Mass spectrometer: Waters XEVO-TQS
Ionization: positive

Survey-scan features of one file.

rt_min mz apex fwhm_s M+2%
9.40 167.237 2.3e7 8 -
9.40 125.740 2.3e7 8 -
9.40 139.637 2.3e7 8 -
9.40 155.326 2.2e7 8 -
9.40 126.189 2.2e7 8 -
9.40 114.149 2.2e7 8 -
9.40 139.701 2.2e7 8 -
9.40 166.597 2.2e7 8 -
9.40 125.805 2.2e7 8 -
9.40 166.661 2.1e7 8 -
9.40 113.957 2.1e7 8 -
9.40 113.701 2.1e7 8 -
9.40 125.676 2.0e7 8 -
9.40 166.533 2.0e7 8 -
9.40 139.573 2.0e7 8 -
9.40 113.829 1.9e7 8 -
9.40 114.213 1.9e7 8 -
9.40 167.301 1.8e7 8 -
9.40 125.612 1.8e7 8 -
9.40 125.548 1.6e7 8 -
9.40 167.365 1.5e7 8 -
9.40 125.484 1.3e7 8 -
9.40 147.898 1.3e7 8 -
9.40 166.469 1.3e7 8 -
9.40 147.578 1.2e7 8 -
9.40 148.218 1.1e7 10 -
9.47 178.060 5.4e6 10 -
9.50 195.221 8.1e6 6 -
9.50 338.269 7.5e6 10 -
9.50 338.205 7.1e6 6 -
9.50 223.909 7.0e6 10 -
9.50 236.075 6.8e6 6 -
9.50 235.755 6.5e6 10 -
9.50 233.898 6.4e6 6 -
9.50 338.461 6.2e6 8 -
9.50 338.141 6.2e6 6 -
9.50 235.883 5.5e6 6 -
9.50 194.901 5.2e6 20 -
9.50 338.589 5.0e6 12 -
9.50 224.357 5.0e6 24 -
